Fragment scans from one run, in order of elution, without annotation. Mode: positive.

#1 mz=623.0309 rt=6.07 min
165.090 ... 31
289.944 ... 12
299.138 ... 12
311.947 ... 13
331.955 ... 16
357.280 ... 32
393.971 ... 40
413.974 ... 19
415.973 ... 16
419.182 ... 12
421.193 ... 12
455.982 ... 41
457.980 ... 13
475.990 ... 19
477.989 ... 25
540.006 ... 60
558.016 ... 26
623.031 ... 100

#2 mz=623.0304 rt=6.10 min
125.991 ... 13
165.091 ... 31
168.003 ... 14
269.935 ... 13
287.946 ... 20
289.945 ... 24
291.941 ... 17
331.950 ... 17
353.957 ... 17
393.972 ... 22
413.976 ... 17
415.971 ... 20
455.985 ... 42
475.996 ... 27
477.990 ... 33
540.005 ... 62
558.012 ... 27
623.031 ... 100

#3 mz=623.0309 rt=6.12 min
165.093 ... 13
177.116 ... 13
267.942 ... 21
289.944 ... 19
329.958 ... 12
331.953 ... 18
333.946 ... 15
351.963 ... 13
393.969 ... 48
413.975 ... 29
415.974 ... 20
455.987 ... 23
457.978 ... 24
475.994 ... 12
477.988 ... 48
540.005 ... 84
558.018 ... 25
623.030 ... 100

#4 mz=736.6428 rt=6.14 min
177.115 ... 6
229.164 ... 5
252.266 ... 10
264.269 ... 13
282.279 ... 100
283.281 ... 26
296.179 ... 7
299.138 ... 6
300.289 ... 100
301.153 ... 7
301.292 ... 26
736.640 ... 7

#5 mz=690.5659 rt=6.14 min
252.269 ... 13
264.267 ... 5
282.279 ... 100
283.281 ... 17
284.281 ... 4
300.290 ... 69
301.292 ... 14
302.297 ... 2

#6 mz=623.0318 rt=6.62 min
125.992 ... 16
133.085 ... 24
269.937 ... 30
289.943 ... 19
290.934 ... 16
309.954 ... 17
331.955 ... 24
351.962 ... 34
352.949 ... 16
393.971 ... 25
413.978 ... 23
415.972 ... 18
455.989 ... 23
475.993 ... 59
477.991 ... 42
540.005 ... 91
558.012 ... 44
623.035 ... 100

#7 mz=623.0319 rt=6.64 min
247.932 ... 21
287.952 ... 14
289.942 ... 15
291.943 ... 16
331.954 ... 38
333.953 ... 16
351.959 ... 18
393.969 ... 55
413.978 ... 27
415.973 ... 26
455.987 ... 20
457.988 ... 20
475.994 ... 57
477.988 ... 50
540.004 ... 68
541.006 ... 15
558.013 ... 27
623.034 ... 100

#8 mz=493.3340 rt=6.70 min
98.984 ... 5
105.071 ... 5
124.999 ... 13
165.090 ... 3
166.064 ... 4
184.073 ... 100
185.078 ... 6
239.235 ... 4
313.277 ... 2
322.274 ... 3
478.324 ... 3

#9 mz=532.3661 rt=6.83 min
138.053 ... 7
155.082 ... 7
185.110 ... 5
201.071 ... 24
213.122 ... 10
214.130 ... 10
226.125 ... 7
260.120 ... 11
532.365 ... 100

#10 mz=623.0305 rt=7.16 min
165.090 ... 100
166.092 ... 28
269.936 ... 20
287.952 ... 24
351.957 ... 19
353.956 ... 22
393.966 ... 26
395.959 ... 34
413.977 ... 30
415.974 ... 29
427.356 ... 94
455.985 ... 39
475.990 ... 59
477.988 ... 53
540.004 ... 86
541.003 ... 28
558.011 ... 55
623.031 ... 94

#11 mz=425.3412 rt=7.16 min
144.100 ... 14
165.086 ... 9
322.309 ... 23
425.343 ... 100

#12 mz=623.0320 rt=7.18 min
165.091 ... 31
208.964 ... 12
247.934 ... 14
248.978 ... 13
289.940 ... 14
311.946 ... 15
331.951 ... 21
351.960 ... 13
393.969 ... 41
413.981 ... 17
415.971 ... 35
455.985 ... 18
457.982 ... 19
475.990 ... 31
477.988 ... 33
540.003 ... 83
558.016 ... 25
623.033 ... 100

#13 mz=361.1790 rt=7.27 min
120.063 ... 7
145.007 ... 13
147.115 ... 8
161.021 ... 8
173.037 ... 7
187.053 ... 9
189.057 ... 8
231.103 ... 7
297.163 ... 43
298.168 ... 10
299.162 ... 16
315.175 ... 11
317.174 ... 11
325.155 ... 21
327.150 ... 9
343.165 ... 9
359.203 ... 22
361.180 ... 100

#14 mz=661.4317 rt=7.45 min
123.114 ... 5
183.146 ... 8
229.154 ... 100
230.157 ... 14
251.050 ... 8
267.060 ... 11
325.158 ... 6
343.168 ... 8
344.256 ... 8
345.161 ... 7
347.152 ... 6
361.176 ... 36
362.182 ... 8
363.175 ... 20
364.176 ... 6
365.172 ... 18
389.191 ... 6
661.441 ... 20

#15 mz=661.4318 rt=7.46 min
229.154 ... 52
251.049 ... 8
267.057 ... 16
269.057 ... 6
271.054 ... 7
279.234 ... 9
325.156 ... 8
327.158 ... 6
343.165 ... 27
344.165 ... 7
345.166 ... 11
347.161 ... 7
361.178 ... 100
362.183 ... 18
363.177 ... 54
364.176 ... 9
365.170 ... 12
661.430 ... 13

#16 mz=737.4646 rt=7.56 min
103.037 ... 6
221.135 ... 9
306.278 ... 13
307.280 ... 8
337.277 ... 8
339.274 ... 5
341.279 ... 5
343.156 ... 7
357.280 ... 8
679.455 ... 7
680.445 ... 6
733.510 ... 15
734.519 ... 8
737.465 ... 100

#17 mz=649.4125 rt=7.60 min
133.084 ... 4
134.089 ... 4
136.125 ... 2
242.024 ... 2
353.182 ... 4
363.172 ... 3
381.078 ... 2
591.407 ... 12
592.413 ... 4
646.463 ... 8
649.412 ... 100

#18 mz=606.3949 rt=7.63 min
115.086 ... 10
156.047 ... 31
171.108 ... 8
182.091 ... 10
184.040 ... 16
202.083 ... 15
223.169 ... 8
229.153 ... 18
230.163 ... 12
315.137 ... 17
332.164 ... 10
547.380 ... 36
548.388 ... 21
549.395 ... 13
604.421 ... 24
606.394 ... 100

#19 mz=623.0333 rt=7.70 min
191.960 ... 12
289.941 ... 18
290.932 ... 12
309.953 ... 11
311.948 ... 12
329.959 ... 13
331.954 ... 25
352.948 ... 13
393.967 ... 33
413.977 ... 24
415.973 ... 20
416.948 ... 14
455.985 ... 26
475.991 ... 26
477.989 ... 33
540.006 ... 70
558.013 ... 26
623.030 ... 100

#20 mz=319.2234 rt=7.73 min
317.199 ... 4
319.224 ... 100

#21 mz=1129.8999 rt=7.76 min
135.117 ... 4
151.147 ... 5
163.145 ... 5
169.122 ... 4
195.139 ... 8
209.155 ... 5
249.185 ... 4
263.203 ... 4
323.274 ... 5
341.284 ... 17
342.286 ... 6
359.295 ... 100
360.297 ... 27
735.595 ... 7
736.597 ... 4
753.601 ... 30
754.606 ... 21
755.604 ... 7

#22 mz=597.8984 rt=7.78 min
133.086 ... 14
144.076 ... 4
155.101 ... 4
177.111 ... 10
221.140 ... 4
254.141 ... 4
257.242 ... 6
285.156 ... 5
299.140 ... 6
313.154 ... 100
314.158 ... 18
319.224 ... 8
333.189 ... 4
589.389 ... 6
589.885 ... 4
595.419 ... 11
595.927 ... 4
597.895 ... 12

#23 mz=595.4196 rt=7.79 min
133.085 ... 8
155.095 ... 5
177.112 ... 9
279.227 ... 8
313.154 ... 100
319.222 ... 6
333.189 ... 7
377.218 ... 8
393.203 ... 5
558.157 ... 5
586.901 ... 6
587.909 ... 5
589.375 ... 8
595.422 ... 14

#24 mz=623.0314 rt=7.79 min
212.917 ... 15
289.940 ... 25
290.927 ... 16
291.933 ... 15
311.946 ... 14
331.954 ... 30
351.956 ... 30
393.969 ... 53
395.955 ... 19
413.978 ... 18
415.975 ... 21
455.988 ... 15
475.993 ... 47
477.989 ... 45
540.006 ... 79
541.010 ... 14
558.016 ... 63
623.033 ... 100

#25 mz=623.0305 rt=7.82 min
247.934 ... 15
289.941 ... 41
290.928 ... 25
311.947 ... 17
331.951 ... 15
351.958 ... 36
353.951 ... 15
391.969 ... 16
393.969 ... 35
413.977 ... 23
415.973 ... 19
455.987 ... 39
475.993 ... 24
477.986 ... 68
540.004 ... 87
541.010 ... 19
558.012 ... 40
623.031 ... 100

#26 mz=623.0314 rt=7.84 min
133.088 ... 24
165.090 ... 14
229.921 ... 18
269.935 ... 20
287.953 ... 28
289.944 ... 29
309.953 ... 19
331.951 ... 24
351.961 ... 16
393.971 ... 44
415.972 ... 22
455.988 ... 15
456.992 ... 17
475.993 ... 29
477.988 ... 51
540.006 ... 67
558.018 ... 27
623.031 ... 100

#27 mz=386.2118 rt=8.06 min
164.983 ... 3
175.006 ... 6
178.999 ... 5
188.015 ... 4
193.013 ... 3
216.044 ... 3
256.073 ... 3
297.164 ... 6
304.262 ... 4
324.174 ... 18
325.174 ... 5
326.172 ... 6
366.185 ... 7
368.201 ... 33
369.203 ... 6
370.200 ... 15
371.202 ... 3
386.212 ... 100

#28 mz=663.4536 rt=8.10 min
133.099 ... 4
263.238 ... 11
279.233 ... 5
327.167 ... 5
343.161 ... 25
344.163 ... 5
345.177 ... 80
346.180 ... 16
347.174 ... 51
348.177 ... 10
349.172 ... 10
361.171 ... 6
363.189 ... 26
364.189 ... 8
365.185 ... 13
381.199 ... 5
645.442 ... 8
663.454 ... 100

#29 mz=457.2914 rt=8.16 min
165.090 ... 9
455.329 ... 7
457.291 ... 100

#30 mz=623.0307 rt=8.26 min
269.935 ... 22
309.952 ... 14
321.238 ... 21
331.954 ... 29
333.950 ... 14
349.965 ... 16
352.942 ... 16
393.970 ... 33
395.973 ... 17
413.977 ... 20
455.991 ... 35
457.980 ... 12
475.996 ... 39
477.989 ... 28
478.994 ... 17
540.005 ... 93
558.010 ... 40
623.027 ... 100

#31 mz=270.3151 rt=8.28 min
270.266 ... 5
270.315 ... 100

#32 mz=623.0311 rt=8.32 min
165.090 ... 18
212.918 ... 11
221.142 ... 12
289.943 ... 13
321.238 ... 11
331.953 ... 25
351.957 ... 27
393.970 ... 44
395.970 ... 12
413.971 ... 29
415.977 ... 19
455.982 ... 28
456.043 ... 13
475.991 ... 19
477.988 ... 22
540.006 ... 63
558.021 ... 26
623.030 ... 100

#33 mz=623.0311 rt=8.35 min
269.936 ... 16
289.944 ... 29
290.921 ... 18
291.941 ... 18
292.919 ... 14
321.241 ... 20
353.955 ... 16
393.970 ... 47
413.979 ... 28
415.975 ... 26
416.974 ... 13
455.986 ... 40
475.992 ... 28
477.991 ... 42
540.005 ... 61
541.014 ... 21
558.016 ... 33
623.031 ... 100

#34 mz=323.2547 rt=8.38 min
167.099 ... 4
285.279 ... 4
321.239 ... 100
321.325 ... 29
323.254 ... 7

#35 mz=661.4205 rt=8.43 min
263.063 ... 10
281.073 ... 8
343.161 ... 24
345.158 ... 12
346.161 ... 5
347.156 ... 10
361.173 ... 47
362.176 ... 9
363.170 ... 32
364.170 ... 11
365.168 ... 16
379.182 ... 100
380.185 ... 23
381.179 ... 62
382.181 ... 25
383.178 ... 33
659.423 ... 90
661.419 ... 64

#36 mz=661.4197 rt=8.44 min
263.061 ... 7
343.160 ... 24
344.165 ... 7
345.161 ... 14
346.158 ... 8
347.157 ... 7
361.173 ... 53
362.174 ... 9
363.169 ... 26
364.171 ... 10
365.168 ... 24
379.182 ... 100
380.185 ... 23
381.180 ... 66
382.182 ... 25
383.178 ... 39
659.422 ... 85
661.420 ... 53

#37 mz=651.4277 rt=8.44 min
173.010 ... 4
209.064 ... 3
215.059 ... 3
217.056 ... 4
284.090 ... 4
321.243 ... 6
351.163 ... 9
352.179 ... 3
353.177 ... 33
354.178 ... 4
369.190 ... 10
370.190 ... 7
371.187 ... 100
372.191 ... 19
373.189 ... 4
374.197 ... 4
649.429 ... 7
651.426 ... 48

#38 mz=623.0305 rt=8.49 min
165.091 ... 4
321.240 ... 100
322.271 ... 77
323.273 ... 19
324.277 ... 2
393.970 ... 4
455.986 ... 2
540.010 ... 4
558.013 ... 3
623.029 ... 7

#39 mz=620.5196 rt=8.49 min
321.241 ... 100
322.271 ... 58
323.274 ... 10
455.991 ... 2
540.005 ... 2

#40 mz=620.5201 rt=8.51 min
165.090 ... 4
321.240 ... 100
322.271 ... 57
323.274 ... 8
331.953 ... 2
393.969 ... 2
413.975 ... 2
457.983 ... 2
540.006 ... 5
558.013 ... 2

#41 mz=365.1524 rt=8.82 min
105.070 ... 8
117.071 ... 5
119.084 ... 4
131.085 ... 6
142.990 ... 7
143.086 ... 5
146.985 ... 5
158.987 ... 8
161.003 ... 6
162.007 ... 4
171.018 ... 5
173.020 ... 4
174.997 ... 4
211.021 ... 4
230.026 ... 4
239.049 ... 6
319.141 ... 4
365.153 ... 100

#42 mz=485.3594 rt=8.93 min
163.146 ... 9
247.244 ... 6
265.248 ... 6
297.277 ... 24
482.813 ... 8
483.343 ... 7
485.359 ... 100

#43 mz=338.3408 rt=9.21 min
109.101 ... 9
149.023 ... 9
152.107 ... 5
194.079 ... 6
195.087 ... 12
196.085 ... 6
206.121 ... 5
224.128 ... 77
225.129 ... 6
296.151 ... 4
321.312 ... 5
336.252 ... 100
338.345 ... 5

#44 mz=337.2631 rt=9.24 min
109.101 ... 9
149.022 ... 9
151.095 ... 8
152.107 ... 11
153.111 ... 10
195.088 ... 7
224.127 ... 100
225.130 ... 10
335.256 ... 9

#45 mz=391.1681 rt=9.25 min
119.085 ... 5
120.080 ... 3
144.986 ... 3
147.991 ... 3
157.007 ... 3
160.986 ... 5
166.087 ... 3
168.981 ... 3
169.006 ... 4
171.025 ... 6
173.003 ... 4
173.019 ... 3
176.980 ... 4
183.021 ... 6
197.000 ... 3
211.055 ... 6
215.012 ... 5
391.169 ... 100

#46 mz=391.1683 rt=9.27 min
157.005 ... 4
158.988 ... 5
163.966 ... 3
172.999 ... 5
174.981 ... 3
182.998 ... 3
183.020 ... 4
187.019 ... 5
189.031 ... 4
197.002 ... 3
197.038 ... 3
199.017 ... 3
211.052 ... 3
215.014 ... 3
227.053 ... 3
239.065 ... 3
373.155 ... 3
391.168 ... 100

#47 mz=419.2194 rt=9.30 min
145.005 ... 5
149.000 ... 8
161.020 ... 6
187.053 ... 8
201.072 ... 5
203.073 ... 6
299.179 ... 62
300.181 ... 21
301.178 ... 36
327.173 ... 15
329.174 ... 11
345.182 ... 35
346.185 ... 10
347.183 ... 18
401.212 ... 16
402.214 ... 5
403.215 ... 6
419.220 ... 100

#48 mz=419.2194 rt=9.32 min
145.006 ... 7
159.022 ... 5
201.070 ... 5
215.087 ... 4
299.179 ... 85
300.184 ... 18
301.177 ... 38
302.181 ... 6
327.173 ... 30
328.179 ... 4
329.172 ... 8
345.184 ... 44
346.187 ... 14
347.184 ... 21
401.210 ... 14
402.214 ... 6
403.208 ... 5
419.221 ... 100

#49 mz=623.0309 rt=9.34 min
206.969 ... 17
269.937 ... 20
289.943 ... 34
329.963 ... 21
331.955 ... 22
351.961 ... 24
353.955 ... 25
373.958 ... 19
393.970 ... 48
413.974 ... 40
415.964 ... 23
455.987 ... 35
457.986 ... 23
475.993 ... 42
477.988 ... 35
540.008 ... 93
558.016 ... 50
623.029 ... 100

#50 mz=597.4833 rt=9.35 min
182.157 ... 11
200.165 ... 100
201.167 ... 19
242.280 ... 5
265.253 ... 6
382.363 ... 13
456.461 ... 10
597.484 ... 23

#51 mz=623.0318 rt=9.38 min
269.940 ... 15
289.945 ... 26
291.940 ... 17
309.956 ... 14
329.961 ... 16
331.952 ... 20
332.934 ... 14
333.948 ... 13
351.956 ... 27
393.972 ... 17
413.976 ... 20
416.965 ... 15
455.986 ... 24
475.998 ... 37
477.990 ... 39
540.004 ... 100
558.015 ... 39
623.030 ... 87

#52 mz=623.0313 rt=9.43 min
269.933 ... 23
289.944 ... 22
290.928 ... 21
311.957 ... 17
329.959 ... 17
331.957 ... 21
343.160 ... 18
349.961 ... 20
351.958 ... 19
393.970 ... 40
413.977 ... 21
415.973 ... 19
455.986 ... 17
475.994 ... 58
477.986 ... 41
540.008 ... 67
558.020 ... 38
623.031 ... 100

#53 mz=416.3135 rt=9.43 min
107.087 ... 4
145.011 ... 4
159.025 ... 4
172.984 ... 3
173.038 ... 4
201.067 ... 3
215.091 ... 4
265.247 ... 7
299.180 ... 34
327.177 ... 12
337.270 ... 3
339.296 ... 4
345.184 ... 16
357.294 ... 4
401.208 ... 4
414.322 ... 5
416.312 ... 100

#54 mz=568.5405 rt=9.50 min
113.095 ... 4
152.007 ... 4
170.154 ... 89
171.156 ... 10
211.042 ... 4
268.238 ... 2
286.309 ... 2
382.366 ... 8
383.371 ... 2
419.208 ... 2
421.212 ... 2
439.422 ... 3
550.522 ... 3
551.521 ... 3
568.540 ... 100

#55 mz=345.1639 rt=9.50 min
145.007 ... 5
147.007 ... 7
151.002 ... 5
158.014 ... 6
159.022 ... 7
173.037 ... 7
179.029 ... 5
199.054 ... 7
213.068 ... 5
215.083 ... 5
241.102 ... 7
297.163 ... 32
298.168 ... 6
299.160 ... 19
325.159 ... 11
327.159 ... 6
343.169 ... 100
345.168 ... 54

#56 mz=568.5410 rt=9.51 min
170.154 ... 100
171.158 ... 10
172.163 ... 2
241.225 ... 3
382.367 ... 8
383.372 ... 2
440.432 ... 3
456.452 ... 2
550.526 ... 2
551.519 ... 2
552.516 ... 2
568.540 ... 76

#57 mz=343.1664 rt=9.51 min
95.086 ... 5
145.006 ... 11
159.023 ... 5
163.018 ... 6
173.010 ... 6
177.032 ... 6
187.053 ... 10
201.050 ... 5
215.084 ... 7
227.083 ... 6
241.099 ... 10
282.277 ... 12
297.164 ... 37
298.169 ... 5
299.160 ... 15
325.160 ... 11
326.160 ... 7
343.169 ... 100

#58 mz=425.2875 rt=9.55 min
120.081 ... 11
147.114 ... 3
165.085 ... 3
166.088 ... 8
279.224 ... 3
359.192 ... 7
361.190 ... 6
363.190 ... 3
382.315 ... 3
405.199 ... 5
407.195 ... 6
409.183 ... 4
425.286 ... 100

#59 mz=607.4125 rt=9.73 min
137.097 ... 5
165.090 ... 100
166.096 ... 17
173.133 ... 9
179.104 ... 10
205.121 ... 15
206.124 ... 5
279.232 ... 9
429.373 ... 14
589.507 ... 6
605.419 ... 6

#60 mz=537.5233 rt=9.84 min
121.104 ... 3
135.113 ... 4
155.071 ... 3
240.276 ... 2
252.268 ... 10
253.269 ... 3
264.268 ... 100
265.272 ... 11
266.274 ... 3
282.279 ... 14
490.497 ... 4
495.379 ... 3
496.383 ... 3
502.500 ... 3
520.507 ... 41
521.511 ... 16
522.519 ... 3
537.522 ... 32

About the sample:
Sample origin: Homo sapiens
Mass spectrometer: maXis
Study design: Fecal samples from people with cystic fibrosis were profiled by LC-MS for GNPS analysis.
Run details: clinical group: cystic fibrosis; material: feces
Data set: CF Fecal study
